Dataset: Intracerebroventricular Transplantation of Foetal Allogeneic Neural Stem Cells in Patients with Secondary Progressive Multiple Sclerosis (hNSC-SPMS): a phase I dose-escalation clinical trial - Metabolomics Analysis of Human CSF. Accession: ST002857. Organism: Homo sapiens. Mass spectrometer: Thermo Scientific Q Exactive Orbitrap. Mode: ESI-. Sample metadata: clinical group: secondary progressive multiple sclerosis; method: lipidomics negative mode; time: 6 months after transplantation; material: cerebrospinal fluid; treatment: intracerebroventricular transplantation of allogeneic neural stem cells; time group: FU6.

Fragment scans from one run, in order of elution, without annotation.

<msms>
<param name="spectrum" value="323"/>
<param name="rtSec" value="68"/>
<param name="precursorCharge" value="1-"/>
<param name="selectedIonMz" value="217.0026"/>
<peak_mz>59.0124 174.9916 217.0028</peak_mz>
<intensity>100 39 13</intensity>
</msms>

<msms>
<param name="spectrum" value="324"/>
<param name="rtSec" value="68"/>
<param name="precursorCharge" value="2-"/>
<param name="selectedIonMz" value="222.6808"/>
<peak_mz>74.9893 149.0086 92.9997 206.9964 241.0393</peak_mz>
<intensity>100 71 50 44 33</intensity>
</msms>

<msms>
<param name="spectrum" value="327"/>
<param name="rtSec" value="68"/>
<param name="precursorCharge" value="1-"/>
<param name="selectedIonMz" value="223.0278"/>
<peak_mz>223.0280 74.9893 149.0082 206.9958 92.9999</peak_mz>
<intensity>100 5 3 3 2</intensity>
</msms>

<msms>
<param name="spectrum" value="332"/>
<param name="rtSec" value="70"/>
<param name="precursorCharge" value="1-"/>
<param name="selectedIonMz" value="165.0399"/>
<peak_mz>149.0085 165.0399 93.0000 74.9893 91.0208</peak_mz>
<intensity>100 14 8 5 4</intensity>
</msms>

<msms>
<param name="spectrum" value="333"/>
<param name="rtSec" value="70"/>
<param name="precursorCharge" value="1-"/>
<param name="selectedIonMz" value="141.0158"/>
<peak_mz>59.0124</peak_mz>
<intensity>100</intensity>
</msms>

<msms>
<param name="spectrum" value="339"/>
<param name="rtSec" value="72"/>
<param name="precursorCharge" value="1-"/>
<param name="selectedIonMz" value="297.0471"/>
<peak_mz>297.0473 149.0083 264.9839 281.0154 282.9950 188.8746 206.7539 273.9203 99.1062 133.0907</peak_mz>
<intensity>100 62 36 26 13 7 7 7 7 7</intensity>
</msms>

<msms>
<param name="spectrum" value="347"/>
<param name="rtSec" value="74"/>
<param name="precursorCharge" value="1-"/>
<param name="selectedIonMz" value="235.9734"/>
<peak_mz>59.0124</peak_mz>
<intensity>100</intensity>
</msms>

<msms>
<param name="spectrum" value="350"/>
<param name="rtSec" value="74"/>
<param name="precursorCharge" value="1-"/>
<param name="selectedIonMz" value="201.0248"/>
<peak_mz>59.0124 201.0251 159.0140</peak_mz>
<intensity>100 10 5</intensity>
</msms>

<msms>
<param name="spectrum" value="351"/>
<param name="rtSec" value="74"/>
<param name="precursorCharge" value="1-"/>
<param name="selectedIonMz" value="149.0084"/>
<peak_mz>149.0085 65.0130 65.9971 131.0603 93.0000 110.0622</peak_mz>
<intensity>100 16 11 8 6 6</intensity>
</msms>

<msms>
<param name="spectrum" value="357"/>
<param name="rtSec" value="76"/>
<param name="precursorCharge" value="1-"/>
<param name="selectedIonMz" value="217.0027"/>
<peak_mz>59.0124 174.9915 217.0025</peak_mz>
<intensity>100 37 13</intensity>
</msms>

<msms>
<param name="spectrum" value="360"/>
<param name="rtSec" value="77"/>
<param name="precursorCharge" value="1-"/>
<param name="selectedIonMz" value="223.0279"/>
<peak_mz>223.0279 74.9892 149.0084 92.9998 206.9964</peak_mz>
<intensity>100 5 4 3 2</intensity>
</msms>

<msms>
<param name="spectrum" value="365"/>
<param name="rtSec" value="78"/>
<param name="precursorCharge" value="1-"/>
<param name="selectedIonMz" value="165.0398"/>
<peak_mz>149.0084 165.0399 92.9999 74.9892</peak_mz>
<intensity>100 14 6 6</intensity>
</msms>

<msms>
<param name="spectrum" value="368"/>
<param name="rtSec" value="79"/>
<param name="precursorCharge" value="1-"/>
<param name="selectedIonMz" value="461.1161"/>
<peak_mz>371.0660 89.0414 281.0149 339.0037 445.0851 355.0367 282.9934 211.1414 289.1967</peak_mz>
<intensity>100 64 20 9 8 5 5 4 4</intensity>
</msms>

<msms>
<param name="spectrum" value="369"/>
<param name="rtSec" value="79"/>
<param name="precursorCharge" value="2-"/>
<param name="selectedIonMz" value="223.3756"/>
<peak_mz>74.9893 149.0084 92.9999 206.9964 241.0387 242.0390</peak_mz>
<intensity>100 79 60 45 21 9</intensity>
</msms>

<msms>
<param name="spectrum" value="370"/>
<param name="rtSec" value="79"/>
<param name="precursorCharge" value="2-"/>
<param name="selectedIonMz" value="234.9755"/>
<peak_mz>59.0124 167.1037</peak_mz>
<intensity>100 4</intensity>
</msms>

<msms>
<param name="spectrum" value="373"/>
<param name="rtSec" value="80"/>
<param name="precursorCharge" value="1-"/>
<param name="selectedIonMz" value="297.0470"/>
<peak_mz>297.0469 149.0083 264.9839 281.0164 83.9670 184.0454</peak_mz>
<intensity>100 70 46 26 7 6</intensity>
</msms>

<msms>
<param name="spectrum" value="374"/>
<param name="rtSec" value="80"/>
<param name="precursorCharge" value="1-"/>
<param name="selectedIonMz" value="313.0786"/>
<peak_mz>91.0206 74.9894 92.9999 63.0940</peak_mz>
<intensity>100 12 11 4</intensity>
</msms>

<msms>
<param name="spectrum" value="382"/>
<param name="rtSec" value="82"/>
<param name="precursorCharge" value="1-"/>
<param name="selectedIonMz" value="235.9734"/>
<peak_mz>59.0124 191.9842 208.9497</peak_mz>
<intensity>100 5 4</intensity>
</msms>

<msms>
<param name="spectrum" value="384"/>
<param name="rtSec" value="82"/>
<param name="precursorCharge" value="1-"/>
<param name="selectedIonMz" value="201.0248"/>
<peak_mz>59.0124 201.0250 159.0139 157.0344</peak_mz>
<intensity>100 11 6 5</intensity>
</msms>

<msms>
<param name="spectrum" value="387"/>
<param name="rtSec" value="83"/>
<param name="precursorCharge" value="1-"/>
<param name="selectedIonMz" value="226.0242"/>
<peak_mz>226.0258 209.9929 76.9859 92.9996 74.9893 60.0076 214.8064</peak_mz>
<intensity>100 3 2 2 2 1 1</intensity>
</msms>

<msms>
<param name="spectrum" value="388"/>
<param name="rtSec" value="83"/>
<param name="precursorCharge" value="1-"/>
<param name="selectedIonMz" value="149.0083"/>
<peak_mz>149.0084 65.0131 131.0602 91.0288 74.9894 65.9970 92.9996 85.0284 107.0599 71.0478 68.9516 64.9499</peak_mz>
<intensity>100 8 7 6 6 6 5 5 4 4 4 3</intensity>
</msms>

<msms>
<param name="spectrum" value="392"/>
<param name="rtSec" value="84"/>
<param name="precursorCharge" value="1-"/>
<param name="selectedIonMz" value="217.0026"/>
<peak_mz>59.0124 174.9916 217.0030</peak_mz>
<intensity>100 41 14</intensity>
</msms>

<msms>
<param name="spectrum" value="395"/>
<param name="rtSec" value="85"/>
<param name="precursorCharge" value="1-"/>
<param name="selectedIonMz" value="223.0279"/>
<peak_mz>223.0279 74.9892 149.0080 206.9964 92.9999</peak_mz>
<intensity>100 5 3 3 2</intensity>
</msms>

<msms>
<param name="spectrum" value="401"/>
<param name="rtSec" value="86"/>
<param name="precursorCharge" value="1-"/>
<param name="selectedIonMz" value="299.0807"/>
<peak_mz>59.0124 282.9945 149.0087 239.0597 167.0191 150.9876 266.9645 223.0279</peak_mz>
<intensity>100 24 13 12 6 5 5 4</intensity>
</msms>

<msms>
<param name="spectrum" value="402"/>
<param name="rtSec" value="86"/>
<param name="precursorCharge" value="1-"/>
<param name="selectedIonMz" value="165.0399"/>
<peak_mz>149.0085 165.0399 92.9999 91.0207</peak_mz>
<intensity>100 13 7 4</intensity>
</msms>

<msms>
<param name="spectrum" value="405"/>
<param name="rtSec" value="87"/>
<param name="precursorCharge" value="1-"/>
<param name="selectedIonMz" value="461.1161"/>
<peak_mz>371.0656 89.0414 281.0162 339.0019 445.0856 282.9958 355.0361 306.9198 379.8616 194.1942 221.0911</peak_mz>
<intensity>100 83 35 18 10 7 7 4 4 4 4</intensity>
</msms>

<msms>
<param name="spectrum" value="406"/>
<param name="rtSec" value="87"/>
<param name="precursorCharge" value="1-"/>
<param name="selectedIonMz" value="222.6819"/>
<peak_mz>74.9893 149.0085 206.9964 92.9999</peak_mz>
<intensity>100 75 57 44</intensity>
</msms>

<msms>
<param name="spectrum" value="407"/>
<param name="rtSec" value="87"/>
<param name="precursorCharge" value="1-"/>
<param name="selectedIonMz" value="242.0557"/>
<peak_mz>226.0256 224.0282 225.0250 91.0204</peak_mz>
<intensity>100 37 8 5</intensity>
</msms>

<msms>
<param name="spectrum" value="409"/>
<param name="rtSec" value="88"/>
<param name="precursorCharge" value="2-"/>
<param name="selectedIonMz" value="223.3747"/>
<peak_mz>74.9893 149.0086 92.9998 206.9967 241.0388 207.9965</peak_mz>
<intensity>100 69 44 31 18 9</intensity>
</msms>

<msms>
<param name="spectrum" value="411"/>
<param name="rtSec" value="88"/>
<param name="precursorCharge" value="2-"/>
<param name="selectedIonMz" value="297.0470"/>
<peak_mz>297.0472 149.0084 299.0266 264.9846 315.0575 281.0144 223.0286 301.0046 159.3601 264.2037 192.5349 158.5727 62.4654 128.3723 61.9836</peak_mz>
<intensity>100 64 52 44 21 18 5 4 4 4 4 4 3 3 3</intensity>
</msms>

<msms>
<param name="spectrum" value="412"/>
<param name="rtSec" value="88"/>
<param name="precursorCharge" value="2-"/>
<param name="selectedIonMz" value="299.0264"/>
<peak_mz>59.0124 282.9951 299.0228 149.0090 239.0591 301.0063 150.9874</peak_mz>
<intensity>100 27 19 12 10 7 5</intensity>
</msms>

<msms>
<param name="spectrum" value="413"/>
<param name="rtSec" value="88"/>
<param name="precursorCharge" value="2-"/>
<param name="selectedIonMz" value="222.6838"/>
<peak_mz>74.9893 149.0085 93.0001 206.9975 241.0396</peak_mz>
<intensity>100 76 36 32 27</intensity>
</msms>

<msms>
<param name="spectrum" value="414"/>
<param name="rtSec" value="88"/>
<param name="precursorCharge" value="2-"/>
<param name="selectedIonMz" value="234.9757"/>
<peak_mz>59.0124 207.9516</peak_mz>
<intensity>100 6</intensity>
</msms>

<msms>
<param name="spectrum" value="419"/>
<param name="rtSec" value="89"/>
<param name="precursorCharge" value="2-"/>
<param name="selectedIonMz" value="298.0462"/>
<peak_mz>298.0477 149.0088 300.0261 150.0090 265.9844 316.0599 287.9718 72.2078 256.6736 121.1408 120.5363 82.6315 70.3420 65.7150 64.9018</peak_mz>
<intensity>100 48 43 36 29 20 19 16 16 15 14 14 14 13 13</intensity>
</msms>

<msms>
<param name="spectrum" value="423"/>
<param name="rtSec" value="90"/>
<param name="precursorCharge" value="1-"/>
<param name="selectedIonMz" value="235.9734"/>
<peak_mz>59.0124 208.9504 191.9837</peak_mz>
<intensity>100 6 6</intensity>
</msms>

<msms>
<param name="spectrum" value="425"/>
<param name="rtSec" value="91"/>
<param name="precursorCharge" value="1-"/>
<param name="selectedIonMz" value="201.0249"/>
<peak_mz>59.0124 201.0249 159.0138 157.0346</peak_mz>
<intensity>100 13 5 5</intensity>
</msms>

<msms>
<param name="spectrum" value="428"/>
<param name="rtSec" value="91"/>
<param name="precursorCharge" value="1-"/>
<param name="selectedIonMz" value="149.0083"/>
<peak_mz>149.0085 93.0000 107.0603 74.9895 65.0129 91.0287 131.0600 103.8815 62.9504</peak_mz>
<intensity>100 8 7 7 6 5 3 3 2</intensity>
</msms>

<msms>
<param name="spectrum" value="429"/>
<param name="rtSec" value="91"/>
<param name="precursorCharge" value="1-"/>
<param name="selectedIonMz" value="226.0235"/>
<peak_mz>226.0258 76.9861 93.0000 209.9944 94.9964 74.9891 60.9118</peak_mz>
<intensity>100 3 2 2 2 1 1</intensity>
</msms>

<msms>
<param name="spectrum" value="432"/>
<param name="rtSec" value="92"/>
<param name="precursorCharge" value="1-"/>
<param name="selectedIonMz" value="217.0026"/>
<peak_mz>59.0124 174.9916 217.0025 132.9808</peak_mz>
<intensity>100 39 16 4</intensity>
</msms>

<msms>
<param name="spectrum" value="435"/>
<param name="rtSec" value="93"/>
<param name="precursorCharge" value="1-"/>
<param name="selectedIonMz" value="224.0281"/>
<peak_mz>224.0284 207.9977 74.9892 92.9998 149.0085 150.0085 75.9889 93.9985 133.0022 200.0589</peak_mz>
<intensity>100 3 3 2 2 2 1 1 1 1</intensity>
</msms>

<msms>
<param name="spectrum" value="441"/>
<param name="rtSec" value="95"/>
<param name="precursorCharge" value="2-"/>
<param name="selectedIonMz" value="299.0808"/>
<peak_mz>59.0124 282.9950 149.0089 301.0034 239.0587 150.9878 266.9644 223.0278 167.0194</peak_mz>
<intensity>100 75 19 18 11 10 7 6 5</intensity>
</msms>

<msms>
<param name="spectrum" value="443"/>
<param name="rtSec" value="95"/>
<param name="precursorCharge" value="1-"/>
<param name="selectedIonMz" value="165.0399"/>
<peak_mz>149.0085 165.0401 93.0001 74.9893 91.0208</peak_mz>
<intensity>100 16 5 5 4</intensity>
</msms>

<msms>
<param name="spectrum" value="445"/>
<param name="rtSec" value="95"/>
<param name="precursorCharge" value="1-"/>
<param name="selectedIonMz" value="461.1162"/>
<peak_mz>371.0659 89.0414 281.0167 339.0028 445.0833 355.0340 282.9954</peak_mz>
<intensity>100 87 28 13 9 8 7</intensity>
</msms>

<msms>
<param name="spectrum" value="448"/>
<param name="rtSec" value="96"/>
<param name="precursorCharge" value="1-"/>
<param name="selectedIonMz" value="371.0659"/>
<peak_mz>223.0278 149.0084 89.0413 330.2294</peak_mz>
<intensity>100 37 25 4</intensity>
</msms>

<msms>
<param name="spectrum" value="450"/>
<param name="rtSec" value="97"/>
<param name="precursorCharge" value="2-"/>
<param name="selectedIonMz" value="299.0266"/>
<peak_mz>59.0124 282.9948 299.0240 149.0087 301.0038 239.0599 266.9648 167.0191 150.9880 268.9431</peak_mz>
<intensity>100 45 15 14 13 13 9 6 5 4</intensity>
</msms>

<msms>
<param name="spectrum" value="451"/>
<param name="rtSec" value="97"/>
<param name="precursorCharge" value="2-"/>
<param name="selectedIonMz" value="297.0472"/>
<peak_mz>297.0475 149.0087 299.0278 264.9842 281.0160 115.0271 244.1929 147.0121 304.0455 110.9889 74.5940 88.6757 99.3465 109.0321 82.6057 69.2725 59.9451 59.1352</peak_mz>
<intensity>100 63 61 43 27 11 11 10 10 10 10 10 10 9 9 9 9 8</intensity>
</msms>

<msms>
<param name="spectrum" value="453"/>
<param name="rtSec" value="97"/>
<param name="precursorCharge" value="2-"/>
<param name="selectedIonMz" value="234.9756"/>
<peak_mz>59.0124 207.9519</peak_mz>
<intensity>100 9</intensity>
</msms>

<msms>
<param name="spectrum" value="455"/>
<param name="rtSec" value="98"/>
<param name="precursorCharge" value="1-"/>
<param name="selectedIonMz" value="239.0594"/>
<peak_mz>223.0279 149.0085 91.0207 239.0594 167.0192</peak_mz>
<intensity>100 35 11 8 5</intensity>
</msms>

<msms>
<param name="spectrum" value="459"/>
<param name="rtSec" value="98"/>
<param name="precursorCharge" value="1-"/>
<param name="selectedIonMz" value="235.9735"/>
<peak_mz>59.0124</peak_mz>
<intensity>100</intensity>
</msms>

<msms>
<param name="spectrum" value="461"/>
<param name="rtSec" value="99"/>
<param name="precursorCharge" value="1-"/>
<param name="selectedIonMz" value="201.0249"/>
<peak_mz>59.0124 201.0249 159.0138 157.0346</peak_mz>
<intensity>100 14 5 5</intensity>
</msms>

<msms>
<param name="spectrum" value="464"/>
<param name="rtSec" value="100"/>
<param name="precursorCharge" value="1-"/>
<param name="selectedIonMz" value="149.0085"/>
<peak_mz>149.0085 93.0000 74.9893 91.0287 65.9970 131.0602 107.0600 65.0130 139.9720 128.9009 59.9645 57.0570</peak_mz>
<intensity>100 8 5 4 4 3 3 3 3 3 2 2</intensity>
</msms>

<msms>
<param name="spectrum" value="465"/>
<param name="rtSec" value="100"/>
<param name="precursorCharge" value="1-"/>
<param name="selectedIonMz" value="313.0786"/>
<peak_mz>91.0206 92.9999 74.9893</peak_mz>
<intensity>100 15 12</intensity>
</msms>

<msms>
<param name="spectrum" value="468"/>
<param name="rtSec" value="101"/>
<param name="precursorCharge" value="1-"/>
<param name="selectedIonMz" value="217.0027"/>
<peak_mz>59.0124 174.9915 217.0024</peak_mz>
<intensity>100 41 14</intensity>
</msms>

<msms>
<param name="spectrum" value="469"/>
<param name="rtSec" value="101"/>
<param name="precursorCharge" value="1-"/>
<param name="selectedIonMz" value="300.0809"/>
<peak_mz>59.0124 283.9946 150.0090 149.0086 240.0601 60.0157 267.9854 68.9136</peak_mz>
<intensity>100 40 14 13 13 12 9 7</intensity>
</msms>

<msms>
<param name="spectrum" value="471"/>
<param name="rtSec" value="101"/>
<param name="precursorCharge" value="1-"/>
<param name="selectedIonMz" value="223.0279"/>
<peak_mz>223.0279 74.9893 149.0083 206.9980 92.9999</peak_mz>
<intensity>100 5 4 2 2</intensity>
</msms>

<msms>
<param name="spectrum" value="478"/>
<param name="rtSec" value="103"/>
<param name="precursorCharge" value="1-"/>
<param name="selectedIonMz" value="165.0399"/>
<peak_mz>149.0085 165.0400 92.9999 74.9892</peak_mz>
<intensity>100 15 7 5</intensity>
</msms>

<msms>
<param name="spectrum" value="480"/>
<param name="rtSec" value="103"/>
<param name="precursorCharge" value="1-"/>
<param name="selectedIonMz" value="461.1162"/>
<peak_mz>371.0659 89.0413 281.0155 339.0026 282.9959 445.0847 417.7285</peak_mz>
<intensity>100 84 26 16 9 8 5</intensity>
</msms>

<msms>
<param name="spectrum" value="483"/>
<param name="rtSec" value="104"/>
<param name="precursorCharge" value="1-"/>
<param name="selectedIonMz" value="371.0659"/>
<peak_mz>223.0278 149.0085 89.0413 343.2629 170.9044 67.9060 51.9036</peak_mz>
<intensity>100 44 26 7 6 5 4</intensity>
</msms>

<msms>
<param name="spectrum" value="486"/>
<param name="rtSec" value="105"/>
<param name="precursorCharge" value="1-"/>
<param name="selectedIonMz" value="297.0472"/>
<peak_mz>297.0472 149.0085 264.9845 281.0157 282.9934 92.9999 223.0283</peak_mz>
<intensity>100 68 44 29 7 5 5</intensity>
</msms>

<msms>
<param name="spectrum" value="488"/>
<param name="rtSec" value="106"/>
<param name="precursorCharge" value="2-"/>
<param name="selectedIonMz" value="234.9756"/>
<peak_mz>59.0124 207.9517</peak_mz>
<intensity>100 6</intensity>
</msms>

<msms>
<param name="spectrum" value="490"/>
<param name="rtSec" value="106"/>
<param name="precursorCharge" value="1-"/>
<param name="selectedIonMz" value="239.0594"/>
<peak_mz>223.0279 149.0085 239.0593 167.0192 91.0207</peak_mz>
<intensity>100 69 28 14 9</intensity>
</msms>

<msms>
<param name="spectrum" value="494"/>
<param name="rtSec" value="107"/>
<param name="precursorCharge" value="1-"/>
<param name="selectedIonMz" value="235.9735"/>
<peak_mz>59.0124 191.9834</peak_mz>
<intensity>100 6</intensity>
</msms>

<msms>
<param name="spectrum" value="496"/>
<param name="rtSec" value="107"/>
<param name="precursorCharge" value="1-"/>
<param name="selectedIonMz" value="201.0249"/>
<peak_mz>59.0124 201.0249 159.0137 157.0347</peak_mz>
<intensity>100 13 6 5</intensity>
</msms>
